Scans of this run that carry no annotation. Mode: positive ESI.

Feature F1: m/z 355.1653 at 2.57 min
strong (>30%): 144.0808 151.0753 188.0705 217.0970
medium (5-30%): 123.0809 146.0600 205.0971 264.1236 310.1283 338.1398 355.1637
weak (<5%): 91.0579 95.0861 118.0655 130.0653 132.0808 179.0346 200.0713 208.0609

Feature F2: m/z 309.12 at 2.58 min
strong (>30%): 253.0539 263.1114 309.1161
medium (5-30%): 86.0970 151.0392 152.0426 178.0502 179.0337 180.0380 195.0290 196.0323 196.0608 197.0634 206.0446 207.0496 252.0502 262.1077 281.1198
weak (<5%): 59.0500 67.0549 87.1005 150.0549 165.0745 178.0266 179.0532 208.0598 221.0652 235.1152

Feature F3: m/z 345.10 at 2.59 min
strong (>30%): 299.1107
medium (5-30%): 91.0548 151.0390 152.0424 179.0339 180.0372 298.1072
weak (<5%): 92.0581 105.0703 106.0737 120.0811 121.0844

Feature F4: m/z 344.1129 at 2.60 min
strong (>30%): 298.1075 344.1129
medium (5-30%): 91.0548 105.0704 120.0811 151.0390 179.0339
weak (<5%): 67.0551 95.0497 103.0549

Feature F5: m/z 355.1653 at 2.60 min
strong (>30%): 144.0809 151.0754 188.0706 205.0974 217.0971
medium (5-30%): 91.0578 123.0806 130.0654 146.0603 264.1234 310.1283 338.1389
weak (<5%): 95.0860 118.0651 132.0815 179.0340 200.0708 208.0606 285.0097 355.1676

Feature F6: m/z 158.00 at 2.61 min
strong (>30%): 97.0081 125.0027
medium (5-30%): 78.9977 106.9923
weak (<5%): 139.0180 148.0184 158.0028

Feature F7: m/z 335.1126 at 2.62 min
strong (>30%): 261.0757 279.0863
medium (5-30%): 169.0644 181.0494 197.0598 205.0495 215.0700 223.0599 237.0757 243.0649 267.0503 317.1024 335.1119
weak (<5%): 57.0343 141.0698 153.0551

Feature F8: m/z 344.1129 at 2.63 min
strong (>30%): 298.1072 344.1126
medium (5-30%): 91.0547 105.0702 120.0808 151.0389 179.0337
weak (<5%): 67.0550

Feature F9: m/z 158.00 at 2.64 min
strong (>30%): 97.0080 125.0026
medium (5-30%): 78.9976 106.9923
weak (<5%): 139.0181 148.0186 158.0027

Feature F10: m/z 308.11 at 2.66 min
strong (>30%): 86.0970 179.0339 195.0287 196.0607 252.0502 262.1073 280.1179 308.1131
medium (5-30%): 151.0390 194.0449 206.0454 208.0608
weak (<5%): 55.0186 69.0707 84.0814 111.0444 111.1482 123.0440 139.0387 149.0223 150.0549 178.0501 206.1176 222.0751 224.0549 268.0547 290.0750 300.6975

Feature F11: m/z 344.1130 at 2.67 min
strong (>30%): 298.1073 344.1129
medium (5-30%): 91.0547 105.0704 120.0809 151.0390 179.0338
weak (<5%): 67.0550 95.0498

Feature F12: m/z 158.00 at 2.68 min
strong (>30%): 97.0081 125.0027
medium (5-30%): 78.9977 106.9923
weak (<5%): 139.0181 148.0184 158.0025

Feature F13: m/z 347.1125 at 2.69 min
strong (>30%): 181.0495 267.0497 347.1122
medium (5-30%): 55.0552 83.0496 153.0549 249.0380 291.0499

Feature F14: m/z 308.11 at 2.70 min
strong (>30%): 86.0970 179.0338 195.0288 196.0604 252.0500 262.1073 280.1177 308.1128
medium (5-30%): 65.9490 69.0706 151.0390 194.0448 206.0450 208.0601 224.0551
weak (<5%): 67.0549 84.0813 95.0497 111.0443 139.0387 178.0495 190.0500

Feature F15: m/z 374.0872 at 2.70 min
strong (>30%): 356.0762
medium (5-30%): 178.0497 224.0552 252.0502 328.0821 374.0869
weak (<5%): 150.0551 206.0444 272.0912 300.0862

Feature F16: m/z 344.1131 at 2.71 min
strong (>30%): 298.1071 344.1127
medium (5-30%): 91.0547 105.0702 120.0810 151.0388 179.0338
weak (<5%): 67.0544 95.0496

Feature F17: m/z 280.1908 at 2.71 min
strong (>30%): 124.0395 262.1800
medium (5-30%): 138.0548 166.0859
weak (<5%): 55.0551 69.0705 97.1017 149.0236 150.0268 152.0708 192.1015 280.1917

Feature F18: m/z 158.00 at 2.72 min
strong (>30%): 97.0080 125.0027
medium (5-30%): 78.9977 106.9923
weak (<5%): 139.0182 148.0185 158.0027

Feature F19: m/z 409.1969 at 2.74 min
strong (>30%): 179.0335 208.0602 264.1229 292.1180
medium (5-30%): 196.0604 222.0768 250.1070 278.1027 409.1993

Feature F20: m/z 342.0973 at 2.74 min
strong (>30%): 296.0917 342.0972
medium (5-30%): 103.0547 120.0810 194.0446 195.0288 268.0966 314.1018
weak (<5%): 79.0549 107.0495 131.0492 139.0391 222.0914 250.0853 294.0766

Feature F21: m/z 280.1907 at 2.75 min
strong (>30%): 124.0395 262.1801
medium (5-30%): 138.0549 166.0862 192.1015
weak (<5%): 55.0550 97.1017 149.0232 150.0263 152.0708 280.1886

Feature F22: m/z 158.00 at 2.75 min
strong (>30%): 97.0080 125.0026
medium (5-30%): 78.9976 106.9923
weak (<5%): 139.0181 148.0182 158.0026

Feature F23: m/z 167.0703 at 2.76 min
strong (>30%): 167.0702
medium (5-30%): 84.9603 93.0703 121.0649 124.0519 139.0753
weak (<5%): 53.0394 57.0343 67.0549 69.0342 73.0654 77.0393 79.0548 81.0706 91.0547 95.0496 95.0859 102.9706 107.0858 109.1015 111.0806 121.1013 123.1168 149.0232 149.0597 149.1322 165.0546

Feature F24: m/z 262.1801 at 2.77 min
strong (>30%): 124.0395 262.1800
medium (5-30%): 138.0550 166.0862
weak (<5%): 55.0550 69.0705 97.1015 152.0708 192.1017 239.0003 257.0113

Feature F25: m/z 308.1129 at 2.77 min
strong (>30%): 195.0287 196.0603 252.0500 280.1176 308.1127
medium (5-30%): 86.0970 139.0387 151.0388 179.0337 194.0447 208.0602 224.0546 262.1071
weak (<5%): 66.0923 67.0549 69.0706 95.0495 111.0441 162.0546 178.0502 190.0497 206.0444

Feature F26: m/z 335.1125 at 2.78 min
strong (>30%): 153.0545 183.0650 205.0494 275.0909 335.1124
medium (5-30%): 67.0550 79.0549 81.0705 99.0444 109.0650 123.0442 125.0597 149.0598 177.0551 195.0653 203.0340 257.0818 285.0752 303.0863
weak (<5%): 107.0496 121.0647 137.0595 187.0757 203.1056 221.0438 223.0606 247.0969 261.0761

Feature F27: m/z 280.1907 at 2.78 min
strong (>30%): 124.0395 262.1801
medium (5-30%): 138.0550 166.0862 192.1017
weak (<5%): 55.0551 97.1016 152.0704

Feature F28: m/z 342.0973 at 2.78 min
strong (>30%): 296.0917 342.0971
medium (5-30%): 103.0546 120.0810 195.0287 314.1020
weak (<5%): 79.0549 107.0498 139.0390 194.0445 222.0913 268.0964 278.0807 294.0761

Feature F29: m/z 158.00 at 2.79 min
strong (>30%): 97.0081 106.9923 125.0027
medium (5-30%): 78.9977
weak (<5%): 139.0181 148.0184 158.0028

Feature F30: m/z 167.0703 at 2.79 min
strong (>30%): 167.0703
medium (5-30%): 84.9603 93.0704 121.0650 124.0520 139.0754
weak (<5%): 57.0345 69.0341 73.0654 79.0549 81.0705 91.0547 95.0496 95.0858 102.9708 105.0452 107.0860 109.1012 111.0807 120.9809 121.1014 139.0181 143.9970 149.0234 149.0598 149.1323 165.0547

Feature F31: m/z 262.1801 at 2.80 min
strong (>30%): 124.0395 262.1800
medium (5-30%): 138.0549 166.0863 192.1017
weak (<5%): 55.0551 69.0706 70.0293 82.0292 97.1016 150.0549 152.0709

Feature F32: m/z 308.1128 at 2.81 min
strong (>30%): 86.0970 195.0287 252.0501 280.1177 308.1129
medium (5-30%): 69.0706 139.0390 151.0387 179.0339 194.0447 196.0604 208.0600 262.1075
weak (<5%): 67.0551 84.0813 111.0443 162.0554 166.0493 224.0550

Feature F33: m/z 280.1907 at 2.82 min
strong (>30%): 124.0395 262.1801
medium (5-30%): 138.0549 166.0863 192.1016
weak (<5%): 55.0551 69.0705 97.1016 152.0705 280.1899

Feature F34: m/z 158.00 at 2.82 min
strong (>30%): 97.0081 125.0027
medium (5-30%): 78.9977 106.9923
weak (<5%): 139.0181 148.0184 158.0027

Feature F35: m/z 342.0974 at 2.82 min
strong (>30%): 296.0918 342.0977
medium (5-30%): 103.0546 120.0810 195.0290 268.0969 314.1014
weak (<5%): 79.0548 107.0494 131.0495 194.0442 222.0908 294.0756

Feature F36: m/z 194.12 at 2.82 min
strong (>30%): 135.0441 194.1175
medium (5-30%): 58.0659 107.0495
weak (<5%): 82.9337 141.9700 149.0594 170.9727

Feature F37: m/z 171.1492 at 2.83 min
strong (>30%): 72.0451 89.0715 171.1492
medium (5-30%): 55.0551 83.0862 97.0079 148.0183
weak (<5%): 53.9399 67.0179 69.0706 88.9530 126.9555 144.9658

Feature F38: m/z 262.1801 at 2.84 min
strong (>30%): 124.0395 262.1801
medium (5-30%): 138.0550 166.0862 192.1017
weak (<5%): 55.0551 69.0707 82.0295 97.1017 150.0549 152.0705 164.0705 178.0865

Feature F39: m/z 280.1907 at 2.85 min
strong (>30%): 124.0395 262.1801
medium (5-30%): 138.0550 166.0862 192.1016
weak (<5%): 55.0551 69.0706 97.1017 152.0708 280.1898

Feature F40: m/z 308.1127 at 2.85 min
strong (>30%): 86.0971 195.0289 252.0501 280.1180 308.1131
medium (5-30%): 69.0705 139.0389 151.0387 179.0339 194.0450 196.0606 208.0605 224.0560 262.1072
weak (<5%): 67.0549 111.0444 166.0488 259.8370 276.0862

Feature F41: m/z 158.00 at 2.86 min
strong (>30%): 97.0081 125.0027
medium (5-30%): 78.9977 106.9923
weak (<5%): 139.0182 148.0187 158.0028

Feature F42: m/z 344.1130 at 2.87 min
strong (>30%): 298.1072 344.1127
medium (5-30%): 91.0546 120.0809 151.0389 179.0340
weak (<5%): 67.0223 105.0699

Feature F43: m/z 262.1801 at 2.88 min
strong (>30%): 124.0395 262.1801
medium (5-30%): 138.0550 166.0861 192.1018
weak (<5%): 55.0551 69.0706 70.0294 82.0293 97.1017 150.0550 152.0707 164.0702

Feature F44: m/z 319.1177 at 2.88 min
strong (>30%): 79.0549 241.0860 259.0964 269.0808 287.0919 319.1176
medium (5-30%): 65.9573 107.0495 137.0598 151.0753 167.0705 181.0493 195.0652 198.0684 213.0909 231.1014 273.0755 301.1051
weak (<5%): 95.0492 98.9843 107.0321 111.0809 139.0752 189.0545 213.1094 218.8974 226.0614 242.0931

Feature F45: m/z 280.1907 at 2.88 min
strong (>30%): 124.0395 262.1801
medium (5-30%): 138.0551 166.0862 192.1018
weak (<5%): 55.0551 97.1017 152.0709 280.1907

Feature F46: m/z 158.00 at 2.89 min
strong (>30%): 97.0081 125.0027
medium (5-30%): 78.9977 106.9923
weak (<5%): 130.0654 139.0182 148.0186 158.0032

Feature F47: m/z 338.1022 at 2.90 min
strong (>30%): 130.0653 181.0495
medium (5-30%): 158.0602 338.1011
weak (<5%): 153.0546

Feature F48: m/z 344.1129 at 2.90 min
strong (>30%): 298.1074 344.1129
medium (5-30%): 91.0548 120.0812 151.0388 179.0339
weak (<5%): 326.1747

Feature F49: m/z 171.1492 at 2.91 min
strong (>30%): 72.0451 89.0715 171.1492
medium (5-30%): 55.0551 83.0862 97.0080 148.0187
weak (<5%): 69.0705 88.9529 93.0580 103.9400 120.0240 121.9501 126.9555 130.0076 144.9658 147.9646

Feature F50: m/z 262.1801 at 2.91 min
strong (>30%): 124.0395 262.1801
medium (5-30%): 138.0550 166.0863 192.1018
weak (<5%): 55.0551 69.0706 82.0292 97.1016 150.0549 152.0706 164.0705

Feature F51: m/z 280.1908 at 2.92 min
strong (>30%): 124.0395 262.1801
medium (5-30%): 138.0550 166.0862 192.1017
weak (<5%): 55.0551 97.1015 152.0706 280.1911

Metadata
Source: Epicoccum nigrum
Instrument: Q Exactive Plus
Preparation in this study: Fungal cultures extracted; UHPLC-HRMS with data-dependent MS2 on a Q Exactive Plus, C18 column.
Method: UHPLC-HRMS ddMS2 C18 Q Exactive Plus
Title: environmental fungi dataset 01
